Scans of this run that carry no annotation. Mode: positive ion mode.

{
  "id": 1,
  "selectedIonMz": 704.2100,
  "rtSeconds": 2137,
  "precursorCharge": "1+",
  "x": [669.1342, 447.1540, 445.2494, 373.1892, 371.1790, 446.2099, 431.1996, 372.2001, 429.1316, 223.0954, 563.3873, 225.0847, 184.1909, 687.5598, 644.5948, 283.0523, 465.1032, 653.2558, 672.7418, 430.1254, 207.1861, 209.1060, 676.6655, 355.1411, 297.0777, 686.4390, 280.9696, 315.1386],
  "RelativeIntensity": [100, 68, 52, 44, 37, 27, 25, 21, 20, 19, 18, 18, 16, 13, 12, 11, 11, 11, 11, 10, 10, 10, 10, 10, 9, 9, 8, 8]
}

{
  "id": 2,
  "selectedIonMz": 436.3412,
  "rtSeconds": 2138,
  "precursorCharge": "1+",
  "x": [324.2318, 100.1122, 98.9843, 149.0232, 212.1059, 210.9498, 97.0654, 283.9188, 159.0717, 141.9682, 129.0338],
  "RelativeIntensity": [100, 61, 27, 22, 9, 6, 4, 4, 3, 3, 3]
}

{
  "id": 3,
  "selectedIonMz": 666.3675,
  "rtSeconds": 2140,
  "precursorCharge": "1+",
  "x": [621.3101, 509.1847, 565.2480, 279.1145, 335.1771, 453.1230, 433.1542, 271.2060, 223.0521, 215.1427],
  "RelativeIntensity": [100, 43, 12, 11, 10, 8, 7, 6, 4, 3]
}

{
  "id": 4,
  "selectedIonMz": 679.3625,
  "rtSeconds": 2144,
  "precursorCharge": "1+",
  "x": [661.5128, 662.5193, 619.5211, 621.6422, 184.1868, 581.5178, 589.5093, 660.5087, 435.2633, 494.4383, 647.3937, 549.2827, 637.3975, 507.4354, 616.5616, 449.4484, 644.2977, 538.6042, 431.9443, 634.6155, 584.4271, 542.7548, 537.4343, 618.9166, 492.5503, 299.1070, 563.1224, 605.5919],
  "RelativeIntensity": [100, 62, 26, 25, 23, 21, 21, 20, 19, 19, 18, 18, 17, 17, 16, 16, 15, 15, 13, 12, 12, 11, 10, 10, 10, 10, 9, 9]
}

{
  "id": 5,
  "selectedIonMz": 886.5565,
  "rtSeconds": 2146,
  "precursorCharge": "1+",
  "x": [701.5818, 799.5668, 626.6243, 868.5912, 850.5757, 827.5682, 798.7213, 683.5444, 625.6257, 801.4596, 854.7449, 851.9678, 602.2359, 842.5825, 810.7515, 843.8253, 745.7581, 493.2041, 768.6907, 289.0958, 524.3668, 766.7153, 690.6396, 797.6912, 833.0909, 812.9672, 341.3358, 476.3680],
  "RelativeIntensity": [100, 74, 54, 51, 17, 11, 10, 10, 9, 8, 8, 8, 8, 6, 6, 5, 5, 5, 5, 5, 5, 5, 5, 4, 4, 4, 4, 4]
}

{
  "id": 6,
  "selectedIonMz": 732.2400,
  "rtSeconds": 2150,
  "x": [184.0265, 431.0895, 447.1330, 669.2236, 373.0900, 445.1777, 429.1425, 371.0999, 446.1248, 430.1327, 372.1573, 357.0730, 355.0629, 281.1036, 668.1162, 297.0232, 298.0403, 283.0797, 652.9767, 521.2266, 356.1960, 714.6309, 225.0324, 223.1231, 591.5497, 715.6975, 207.0161, 299.1564],
  "RelativeIntensity": [100, 61, 46, 38, 30, 29, 27, 24, 24, 21, 18, 15, 14, 8, 7, 7, 7, 7, 7, 7, 6, 6, 4, 4, 4, 3, 3, 3]
}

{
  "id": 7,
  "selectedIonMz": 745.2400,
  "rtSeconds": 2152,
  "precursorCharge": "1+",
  "x": [685.4050, 727.7479, 686.6561, 184.1083, 604.6991, 687.4669, 725.8019, 461.3235, 681.8473, 727.0795, 501.4427, 647.8055, 682.6111, 531.5162, 354.2678, 435.2934, 580.2142, 653.9951, 401.1785, 709.4380, 603.5710, 583.8812, 415.9564, 618.2543, 550.2915, 578.3254, 710.3553, 621.5885],
  "RelativeIntensity": [100, 80, 72, 68, 49, 31, 26, 22, 22, 21, 21, 20, 20, 18, 18, 17, 17, 16, 16, 15, 14, 13, 12, 12, 12, 12, 12, 12]
}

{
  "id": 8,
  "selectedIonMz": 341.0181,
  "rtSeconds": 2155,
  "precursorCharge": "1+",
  "x": [323.2714, 324.8656, 325.8893, 281.2408, 285.0431, 267.0690, 296.1511, 299.2035, 295.1553, 137.0530, 123.0603, 253.1285, 305.2451, 109.1256, 209.0966, 97.0829, 121.1122, 283.0434, 249.1827, 165.1665, 207.1697, 129.0728, 211.1037, 282.2438, 135.0928, 248.2365, 280.1505, 215.0146],
  "RelativeIntensity": [100, 98, 80, 60, 41, 27, 27, 22, 20, 18, 18, 18, 18, 17, 13, 12, 12, 10, 10, 10, 8, 7, 7, 6, 6, 6, 6, 5]
}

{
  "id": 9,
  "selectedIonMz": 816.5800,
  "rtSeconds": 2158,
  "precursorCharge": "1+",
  "x": [631.5938, 798.6057, 184.0022, 337.3319, 675.5385, 799.6241, 630.6777, 644.5585, 816.5853, 716.5200, 519.4443, 739.5560, 780.6206, 735.5614, 642.4778, 657.5927, 753.6254, 639.6115, 629.6419, 577.7129, 462.2530, 766.5571, 632.6680, 505.3212, 461.3022],
  "RelativeIntensity": [100, 67, 28, 11, 10, 7, 7, 6, 5, 5, 5, 4, 4, 4, 4, 3, 3, 3, 3, 3, 3, 2, 2, 2, 2]
}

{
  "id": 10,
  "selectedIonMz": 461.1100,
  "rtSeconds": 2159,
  "x": [341.3049, 255.1192, 387.1691, 124.8784, 438.9572, 237.0773, 100.1125, 160.1290, 150.9379, 124.9342, 165.1069],
  "RelativeIntensity": [100, 58, 51, 30, 27, 27, 26, 26, 25, 23, 22]
}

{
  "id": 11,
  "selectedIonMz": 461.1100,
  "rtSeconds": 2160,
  "x": [443.3042, 429.1105, 416.3083, 289.1425, 415.3993, 405.2571, 452.9504, 442.4829, 303.2050, 398.2220, 400.9754, 341.2533, 387.3238, 444.3753, 402.6831, 307.3637, 425.3333, 99.1075, 370.2839, 141.1421, 419.4485, 373.4251, 123.0973, 403.2947, 380.3235, 321.2642, 397.2490, 385.4046],
  "RelativeIntensity": [100, 56, 24, 20, 19, 18, 14, 14, 13, 13, 13, 12, 11, 10, 9, 9, 8, 8, 7, 7, 6, 6, 5, 5, 5, 5, 5, 5]
}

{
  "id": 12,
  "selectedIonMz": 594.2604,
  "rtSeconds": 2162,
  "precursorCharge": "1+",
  "x": [489.0270, 447.1072, 429.0792, 398.9464, 357.0299, 576.4735, 487.2245, 489.8257, 549.5742, 577.3887],
  "RelativeIntensity": [100, 33, 16, 6, 5, 5, 4, 4, 3, 3]
}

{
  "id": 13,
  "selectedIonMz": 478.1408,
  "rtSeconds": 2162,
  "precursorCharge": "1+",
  "x": [213.0155, 95.0857, 174.9603, 313.1749, 122.9898, 427.4568, 213.8290, 237.8487, 415.9959, 192.1633],
  "RelativeIntensity": [100, 70, 54, 53, 53, 52, 52, 51, 49, 48]
}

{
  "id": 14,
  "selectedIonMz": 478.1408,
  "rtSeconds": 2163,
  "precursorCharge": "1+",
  "x": [462.0922, 434.4182, 461.3785, 419.4365, 421.3493, 405.0913, 403.4651, 460.3773, 433.5256, 451.4785, 416.2568, 463.0288, 391.2628, 417.4800, 415.3005, 213.0248, 195.1226, 430.3307, 359.3871, 339.1200, 443.4592, 193.1532, 449.3036, 155.1337, 165.0933, 402.2934, 329.1616, 398.6545],
  "RelativeIntensity": [100, 99, 86, 37, 28, 26, 24, 24, 22, 17, 17, 16, 15, 15, 15, 15, 14, 12, 11, 11, 10, 10, 10, 9, 9, 8, 8, 7]
}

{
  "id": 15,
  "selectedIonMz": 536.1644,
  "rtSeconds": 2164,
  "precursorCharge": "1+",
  "x": [299.0617, 281.0511, 149.0448, 415.0366, 344.9762, 359.0284, 167.0553, 221.0840, 223.0634, 341.0178, 326.9654, 239.0947, 147.0657, 225.0428, 503.1061, 355.0680],
  "RelativeIntensity": [100, 79, 58, 46, 23, 17, 11, 11, 10, 10, 7, 6, 5, 4, 2, 2]
}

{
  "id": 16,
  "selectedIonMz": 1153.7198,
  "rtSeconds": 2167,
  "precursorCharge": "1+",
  "x": [846.7141, 1135.7589, 684.5901, 844.5365, 1068.4252, 845.6545, 1057.7365, 1047.7146, 887.6934, 1145.1379, 1101.1538, 694.5344, 905.6267, 958.5934, 880.4246, 1108.9739, 1032.7655, 683.8198, 503.6061, 1110.6583, 890.5951, 820.5990, 907.5421, 862.8199, 1009.5364, 502.4983, 1067.3203, 445.3971],
  "RelativeIntensity": [100, 66, 40, 35, 34, 30, 25, 19, 16, 15, 12, 12, 12, 11, 11, 11, 11, 10, 10, 10, 10, 10, 10, 9, 9, 9, 9, 9]
}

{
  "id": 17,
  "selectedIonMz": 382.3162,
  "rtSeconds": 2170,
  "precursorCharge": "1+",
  "x": [103.0167, 175.0427, 364.3179, 337.1773, 322.2468, 365.2126, 319.2021, 323.2864, 346.7870, 340.0771, 347.4145],
  "RelativeIntensity": [100, 50, 20, 16, 5, 5, 3, 3, 3, 3, 3]
}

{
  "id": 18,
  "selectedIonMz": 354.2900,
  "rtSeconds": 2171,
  "x": [103.0773, 175.0618, 337.2387, 267.0098, 309.1983],
  "RelativeIntensity": [100, 67, 34, 16, 5]
}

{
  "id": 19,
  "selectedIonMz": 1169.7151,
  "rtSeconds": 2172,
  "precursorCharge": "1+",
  "x": [1151.9059, 1152.8059, 1101.8793, 1017.7919, 1084.5300, 981.6307, 970.8246, 881.9564, 1035.4918, 842.7357, 759.8596, 914.1216, 1006.5449, 885.3137, 271.3308, 776.4196, 1072.3708, 1111.5677, 1112.9250, 1009.3251, 705.3702, 384.2431, 927.8893, 1082.9746, 723.7047, 790.3961, 1150.8024, 929.4003],
  "RelativeIntensity": [100, 56, 47, 42, 40, 37, 30, 30, 29, 29, 28, 25, 24, 24, 23, 22, 22, 21, 21, 20, 20, 20, 19, 19, 19, 19, 17, 17]
}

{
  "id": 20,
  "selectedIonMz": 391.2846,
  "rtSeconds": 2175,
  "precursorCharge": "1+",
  "x": [148.9254, 279.1084, 113.0441, 261.0267, 166.9392, 373.2787, 346.1661],
  "RelativeIntensity": [100, 96, 31, 24, 21, 7, 2]
}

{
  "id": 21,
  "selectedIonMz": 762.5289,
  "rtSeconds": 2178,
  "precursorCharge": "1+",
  "x": [577.5406, 621.4974, 183.9691, 744.5685, 481.3457, 313.2501],
  "RelativeIntensity": [100, 24, 11, 8, 3, 2]
}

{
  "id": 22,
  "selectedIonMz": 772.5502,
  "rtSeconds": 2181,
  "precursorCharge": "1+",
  "x": [184.0142, 713.6122, 754.5699, 631.5553, 755.5734, 516.3101, 496.3979, 587.6771, 589.6252, 674.6776, 712.7504, 355.1448, 184.8294, 629.6472, 753.9111, 534.4442],
  "RelativeIntensity": [100, 17, 17, 8, 6, 4, 4, 4, 4, 3, 3, 3, 3, 2, 2, 2]
}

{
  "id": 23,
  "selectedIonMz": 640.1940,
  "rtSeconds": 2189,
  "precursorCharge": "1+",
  "x": [595.1240, 281.0280, 371.1276, 583.3054, 297.0313, 535.1846, 355.1534, 299.0428, 622.5099, 584.3586, 577.4060, 455.4218, 503.1104, 582.3877, 576.4625, 373.0174, 623.4689, 445.2871, 559.4062, 563.4016, 341.4172, 621.6353, 283.1828, 580.4166, 604.2482, 566.4710, 417.3834, 481.3048],
  "RelativeIntensity": [100, 87, 68, 68, 59, 56, 53, 32, 32, 31, 27, 26, 18, 17, 15, 14, 10, 8, 8, 7, 7, 7, 7, 6, 6, 5, 5, 5]
}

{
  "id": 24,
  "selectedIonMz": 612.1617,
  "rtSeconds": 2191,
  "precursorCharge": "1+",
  "x": [357.0677, 355.0698, 356.0706, 149.0450, 221.0842, 285.0093, 299.0618, 281.0508, 402.9825, 287.0083, 239.0953, 301.0601, 223.0793, 283.0475, 417.0361, 286.0105, 300.0612, 420.9926, 241.0917, 151.0413, 222.0847, 282.0523, 225.0416, 266.9981, 401.9846, 415.0367, 261.7958, 410.1358],
  "RelativeIntensity": [100, 65, 36, 28, 28, 25, 20, 17, 15, 15, 14, 14, 11, 10, 9, 9, 8, 8, 7, 6, 6, 6, 4, 4, 4, 4, 3, 3]
}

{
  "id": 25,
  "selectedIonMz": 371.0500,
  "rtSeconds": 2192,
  "x": [195.0359, 116.9681, 329.0076, 310.9970, 268.9499, 371.0546, 353.0439, 159.0149, 192.8975, 118.9837],
  "RelativeIntensity": [100, 15, 11, 10, 8, 6, 5, 3, 2, 2]
}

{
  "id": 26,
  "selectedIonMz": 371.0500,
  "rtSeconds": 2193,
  "x": [329.0362, 355.1100, 259.1660, 195.0047, 353.1514, 295.0132, 128.9956, 241.1578, 311.0965, 146.9961, 314.2102, 325.3068, 354.3388, 326.2336, 330.1769, 111.1254, 286.9909, 237.1097, 315.1874, 313.1407, 355.8098],
  "RelativeIntensity": [100, 69, 39, 23, 23, 12, 12, 11, 11, 9, 7, 5, 4, 4, 4, 4, 3, 3, 2, 2, 2]
}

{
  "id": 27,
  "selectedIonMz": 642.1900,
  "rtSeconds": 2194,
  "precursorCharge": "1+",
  "x": [597.2169, 373.2188, 357.1683, 281.0580, 299.0782, 283.0665, 624.5276, 297.0894, 537.2452, 371.1613, 579.3849, 300.0801, 282.0738, 301.0594, 625.6274, 607.4288, 298.1021, 596.6085, 578.5192, 355.1268, 372.0804, 581.7483, 356.0881, 505.3822, 341.2938, 542.3796, 421.3472, 329.1959],
  "RelativeIntensity": [100, 88, 69, 62, 60, 57, 50, 46, 39, 32, 31, 28, 26, 26, 24, 23, 22, 21, 21, 20, 19, 17, 17, 14, 13, 10, 10, 10]
}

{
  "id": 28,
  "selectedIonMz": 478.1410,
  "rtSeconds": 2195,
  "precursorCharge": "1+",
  "x": [433.3210, 460.9215, 459.5413, 461.8037, 429.2022, 415.2799, 420.3430, 442.3858, 419.3118, 397.2249, 275.0789],
  "RelativeIntensity": [100, 50, 4, 3, 3, 3, 3, 2, 2, 2, 2]
}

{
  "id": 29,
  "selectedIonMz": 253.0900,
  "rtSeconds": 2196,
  "x": [235.1363, 210.9703, 194.9739, 217.1912, 193.0486, 207.1678, 175.0193, 197.1919, 169.0165, 153.0855, 225.1273, 177.0407, 123.1502, 218.1054, 151.1415, 179.1225, 133.1689, 236.1299, 147.0363, 196.1477, 191.1870, 139.0261, 211.9468, 109.1445, 161.1941, 115.0980, 155.0806],
  "RelativeIntensity": [100, 91, 72, 20, 16, 15, 9, 8, 8, 7, 5, 5, 5, 5, 4, 4, 4, 4, 3, 3, 3, 3, 3, 3, 3, 2, 2]
}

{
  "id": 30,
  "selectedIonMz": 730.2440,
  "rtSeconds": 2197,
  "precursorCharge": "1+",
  "x": [184.0730, 589.4822, 277.2158, 351.2498, 355.0654, 259.2060, 151.1112, 109.1014, 705.0406, 635.4315, 100.9624, 382.9359, 95.9441, 123.9446, 228.8409],
  "RelativeIntensity": [100, 69, 60, 7, 7, 6, 5, 5, 5, 4, 4, 4, 3, 3, 3]
}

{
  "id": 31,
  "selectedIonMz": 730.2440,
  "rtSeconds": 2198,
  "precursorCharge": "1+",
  "x": [589.4889, 445.0616, 429.0410, 371.0409, 355.0255, 667.1218, 223.0394, 281.0126, 519.1343, 712.6832, 297.0599, 184.0164, 545.4890, 670.5660, 341.0448, 503.2171, 687.4639, 315.0170, 462.9677, 672.0261, 207.1146],
  "RelativeIntensity": [100, 60, 48, 31, 24, 23, 14, 12, 9, 7, 7, 5, 5, 4, 4, 3, 3, 3, 3, 2, 2]
}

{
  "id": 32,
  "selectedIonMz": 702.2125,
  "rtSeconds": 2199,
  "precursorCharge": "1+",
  "x": [644.4938, 445.0942, 667.2242, 684.6697, 626.4755, 683.9806, 364.2705, 355.1307, 429.1339, 517.4955, 685.5203, 642.5099, 639.3089, 604.6344, 339.1386, 184.0731, 371.0696, 297.0271, 503.3710, 656.6371, 281.1023, 561.4747, 525.2966, 666.5901, 343.3088, 519.3549, 507.1965, 658.6403],
  "RelativeIntensity": [100, 84, 58, 53, 50, 45, 44, 42, 39, 37, 33, 24, 24, 22, 20, 18, 17, 16, 16, 16, 15, 14, 14, 13, 12, 10, 10, 10]
}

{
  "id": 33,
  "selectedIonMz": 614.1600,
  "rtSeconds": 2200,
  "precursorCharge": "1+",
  "x": [597.2703, 596.6514, 357.0623, 298.9976, 373.0774, 283.0707, 280.9810, 297.0038, 371.1879, 595.6404, 281.9733, 359.1168, 297.9751, 356.0588, 355.0280, 372.2284, 301.0083, 358.0901, 579.2020, 375.1823, 605.1146, 569.4481, 300.0581, 551.4020, 374.0661, 533.3971, 415.3303, 441.3900],
  "RelativeIntensity": [100, 39, 37, 31, 26, 26, 23, 19, 14, 13, 13, 11, 10, 10, 10, 7, 7, 6, 6, 5, 5, 4, 4, 4, 4, 3, 3, 3]
}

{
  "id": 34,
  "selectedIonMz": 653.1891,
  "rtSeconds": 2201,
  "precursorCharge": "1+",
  "x": [635.4043, 447.1866, 597.4290, 607.4969, 636.4617, 634.6906, 468.3661, 589.5844, 593.4292, 608.4968, 391.2979, 637.2534, 341.3623, 595.3710, 367.3310, 590.5610, 577.5227, 184.0880, 592.7178, 565.6465, 547.3687, 313.3331, 169.0252, 369.2498, 377.1922, 594.0980, 491.4457, 476.3704],
  "RelativeIntensity": [100, 85, 55, 53, 52, 43, 40, 39, 33, 31, 30, 26, 23, 23, 22, 22, 20, 19, 19, 18, 18, 17, 16, 16, 16, 15, 13, 12]
}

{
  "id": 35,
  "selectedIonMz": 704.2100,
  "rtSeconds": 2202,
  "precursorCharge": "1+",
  "x": [184.0156, 686.5645, 519.3432, 563.4954, 685.4803, 447.1765, 668.5426, 448.3942, 659.7786, 641.4999, 630.2959, 644.7432, 669.3102, 185.0626, 617.5393, 645.8590, 653.2091, 687.7205, 445.3697, 642.3208, 623.3486, 646.5675, 568.8242, 648.2447, 661.4688, 633.2646, 177.1365, 277.2738],
  "RelativeIntensity": [100, 55, 23, 20, 17, 15, 14, 13, 12, 12, 9, 8, 8, 7, 7, 7, 7, 7, 7, 6, 6, 6, 6, 6, 6, 6, 6, 6]
}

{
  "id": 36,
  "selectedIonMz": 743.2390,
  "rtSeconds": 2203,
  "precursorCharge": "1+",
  "x": [433.2322, 311.2578, 313.2732, 431.2166, 184.0729, 120.9662, 195.0029, 415.2219, 405.1989, 571.0467, 481.8569, 505.0013, 688.7963, 337.8042, 129.0886, 225.7660, 112.0956, 684.7889, 128.9955],
  "RelativeIntensity": [100, 31, 24, 15, 13, 12, 10, 6, 5, 4, 3, 3, 3, 3, 3, 3, 3, 3, 2]
}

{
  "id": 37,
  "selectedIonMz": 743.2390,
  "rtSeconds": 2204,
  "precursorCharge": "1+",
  "x": [433.2570, 725.5841, 431.2847, 405.2530, 724.7748, 602.6025, 683.6420, 645.5015, 459.2881, 684.4420, 699.6005, 600.6818, 655.6187, 680.9653, 195.0487, 601.6276, 383.1529, 479.1610, 682.6803],
  "RelativeIntensity": [100, 23, 21, 9, 7, 7, 7, 5, 5, 4, 4, 3, 3, 3, 2, 2, 2, 2, 2]
}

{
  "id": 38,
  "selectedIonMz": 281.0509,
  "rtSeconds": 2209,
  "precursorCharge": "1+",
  "x": [263.1985, 245.2293, 264.1623, 235.2303, 221.0537, 223.0788, 207.2081, 123.1163, 183.1441, 239.2399, 169.1149, 221.8705, 205.1835, 193.1450, 220.1177, 253.1257, 165.1360, 179.2052, 139.1080, 225.0941, 206.2599, 240.0907, 83.0691],
  "RelativeIntensity": [100, 13, 12, 9, 9, 8, 7, 5, 5, 5, 5, 4, 4, 4, 4, 4, 4, 4, 3, 3, 2, 2, 2]
}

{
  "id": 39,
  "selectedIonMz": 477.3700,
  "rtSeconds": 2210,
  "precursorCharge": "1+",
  "x": [432.3280, 459.3626, 431.3662, 419.3660, 460.2613, 414.2223, 403.1479, 433.1105, 441.7774, 417.3965, 421.3000, 435.3421, 269.1833, 228.2309, 151.0712, 361.2773, 155.0723, 420.2382, 341.7188, 469.4626, 235.1740, 396.0957, 163.1304],
  "RelativeIntensity": [100, 40, 16, 16, 12, 8, 8, 6, 5, 4, 4, 4, 3, 3, 3, 2, 2, 2, 2, 2, 2, 2, 2]
}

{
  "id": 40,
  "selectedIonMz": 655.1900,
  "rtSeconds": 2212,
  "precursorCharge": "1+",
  "x": [638.4023, 637.5278, 371.2535, 599.2007, 636.8250, 597.4646, 574.4534, 592.5012, 581.4379, 267.2793, 591.5673, 297.2252, 494.0892, 341.3122, 561.5040, 369.4488, 492.2945, 203.1326, 525.2925, 594.5634, 610.5417, 183.1796, 185.0701, 557.5569, 609.4578, 159.1015, 305.1403, 550.1940],
  "RelativeIntensity": [100, 62, 40, 28, 25, 25, 23, 19, 17, 16, 16, 14, 13, 13, 13, 13, 12, 11, 10, 10, 10, 10, 10, 9, 9, 8, 8, 8]
}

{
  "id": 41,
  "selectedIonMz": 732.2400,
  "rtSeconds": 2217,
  "x": [183.9659, 447.1047, 669.0536, 431.0633, 591.5580, 445.0828, 590.5115, 357.0590, 373.0366, 714.4879, 446.0861, 372.1686, 430.1605, 371.0984, 429.0748, 547.5448, 521.0853, 713.6562, 356.1163, 355.0684, 223.0567, 299.0813, 281.0139, 653.0714],
  "RelativeIntensity": [100, 18, 13, 12, 9, 8, 7, 7, 7, 6, 5, 5, 5, 5, 4, 3, 3, 3, 3, 3, 3, 2, 2, 2]
}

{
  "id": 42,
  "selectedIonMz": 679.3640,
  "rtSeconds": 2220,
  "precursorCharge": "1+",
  "x": [661.5697, 662.5482, 494.4359, 619.5649, 634.6797, 538.5080, 633.6082, 617.5968, 621.4440, 616.5841, 184.0129, 563.1782, 648.7452, 359.3763, 581.6488, 605.5572, 527.3762, 644.6049, 657.3767, 591.4840, 622.7825, 461.5489, 343.2742, 659.4138, 549.3944, 301.1364, 357.1891, 353.3058],
  "RelativeIntensity": [100, 44, 31, 22, 21, 17, 16, 15, 13, 12, 12, 10, 10, 10, 9, 9, 9, 9, 9, 9, 8, 8, 7, 7, 7, 7, 7, 7]
}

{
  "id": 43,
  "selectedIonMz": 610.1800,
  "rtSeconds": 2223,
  "x": [355.0700, 221.0844, 285.0099, 299.0620, 149.0450, 239.0949, 281.0513, 415.0367, 400.9850, 418.9957, 489.0555, 344.9766, 266.9992],
  "RelativeIntensity": [100, 22, 14, 13, 11, 10, 10, 9, 8, 4, 3, 2, 2]
}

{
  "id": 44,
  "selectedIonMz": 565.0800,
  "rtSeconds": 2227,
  "x": [371.0690, 547.5818, 546.7429, 509.2549, 477.1657, 548.6335, 491.4162, 347.2517, 519.3624, 507.1600, 195.0822, 502.2612, 393.3011, 341.2846, 529.3061, 505.4667, 372.2281, 271.3277, 483.5329, 353.2630, 433.4254, 489.3019, 335.3444, 343.0633, 355.1642, 434.3405, 361.3171],
  "RelativeIntensity": [100, 25, 15, 14, 10, 8, 7, 6, 5, 5, 4, 4, 4, 3, 3, 3, 3, 3, 3, 3, 2, 2, 2, 2, 2, 2, 2]
}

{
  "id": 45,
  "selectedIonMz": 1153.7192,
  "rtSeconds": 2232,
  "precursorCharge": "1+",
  "x": [846.7581, 1135.7950, 845.7812, 684.6666, 844.5718, 700.7838, 520.4833, 653.7322, 805.7762, 840.5432, 1124.4565, 1049.6726, 968.6206, 682.7596, 1093.7869, 1091.7035, 1007.1887, 1017.4891, 681.5077, 1059.5928, 1109.3826, 502.6763, 1136.4121, 862.8391, 1018.5079, 951.6141, 485.5402, 923.5001],
  "RelativeIntensity": [100, 41, 41, 36, 25, 22, 21, 20, 19, 18, 17, 16, 16, 16, 16, 13, 13, 13, 12, 12, 12, 12, 12, 11, 11, 10, 10, 10]
}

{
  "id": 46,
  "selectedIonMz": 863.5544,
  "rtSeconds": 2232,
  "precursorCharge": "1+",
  "x": [207.9978, 120.9662, 678.5482, 656.5684, 198.9733, 184.0724, 776.5244, 556.5090, 110.0214, 209.0018, 193.1894, 308.6996, 426.4523, 800.2338, 109.1018, 240.9075, 131.9629, 170.9689, 678.0086, 98.9337, 197.2357],
  "RelativeIntensity": [100, 21, 20, 17, 11, 11, 9, 7, 6, 6, 5, 5, 5, 4, 4, 4, 4, 4, 4, 4, 4]
}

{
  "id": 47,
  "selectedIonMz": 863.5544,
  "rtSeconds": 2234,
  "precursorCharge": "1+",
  "x": [678.5972, 776.5850, 845.6193, 656.6650, 765.6564, 775.6241, 207.9858, 677.8488, 778.4612, 804.8088, 789.5236, 805.8693, 846.5020, 831.6091, 788.5051, 679.5701, 819.6990, 759.5895, 628.5072, 803.7134, 236.2383, 747.5548, 722.7560, 633.6467, 786.8021, 727.4899, 787.6841, 669.6797],
  "RelativeIntensity": [100, 58, 50, 28, 27, 21, 16, 15, 11, 10, 10, 10, 9, 9, 8, 7, 7, 6, 6, 6, 6, 6, 6, 6, 5, 5, 5, 5]
}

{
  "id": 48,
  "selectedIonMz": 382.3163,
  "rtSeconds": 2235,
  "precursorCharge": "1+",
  "x": [103.0432, 175.0675, 337.0545, 364.3651, 365.3166, 322.3501, 319.0533, 347.3076, 346.3534, 222.2425],
  "RelativeIntensity": [100, 48, 34, 30, 14, 5, 5, 3, 3, 3]
}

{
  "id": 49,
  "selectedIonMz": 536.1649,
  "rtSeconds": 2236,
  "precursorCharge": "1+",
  "x": [299.0618, 281.0511, 149.0448, 344.9761, 415.0367, 359.0287, 221.0842, 167.0553, 326.9658, 341.0179, 225.0426, 223.0636, 239.0949, 147.0654, 424.2121, 355.0689, 283.0295],
  "RelativeIntensity": [100, 83, 72, 38, 19, 15, 15, 15, 10, 10, 9, 8, 6, 5, 4, 3, 2]
}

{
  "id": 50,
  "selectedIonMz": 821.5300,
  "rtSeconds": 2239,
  "x": [339.2827, 803.5311, 385.2845, 626.9957, 762.6130, 636.5303, 649.5042, 355.1187, 371.0934, 356.0900, 761.5975, 184.0293, 681.6830, 804.4800, 372.1591, 785.5890, 237.0694, 779.5270, 763.5940, 680.5529, 747.4796, 778.5861, 604.4065, 311.2521, 373.1203, 430.2803, 734.5059, 503.2929],
  "RelativeIntensity": [100, 88, 42, 38, 33, 28, 25, 23, 21, 20, 18, 15, 15, 14, 13, 13, 13, 12, 12, 11, 11, 10, 10, 9, 8, 8, 8, 8]
}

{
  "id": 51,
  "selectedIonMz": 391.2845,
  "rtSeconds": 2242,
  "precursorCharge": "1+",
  "x": [279.1076, 148.9672, 113.0952, 261.1113, 166.9610, 373.2795],
  "RelativeIntensity": [100, 98, 36, 21, 20, 7]
}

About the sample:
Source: Mus musculus
Mass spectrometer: LTQ Orbitrap Velos
Method: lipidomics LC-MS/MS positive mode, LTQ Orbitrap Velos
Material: lung
Time: 7 days
Project: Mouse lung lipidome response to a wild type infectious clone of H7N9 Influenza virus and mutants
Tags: omics, lipidomics, H7N9
Repository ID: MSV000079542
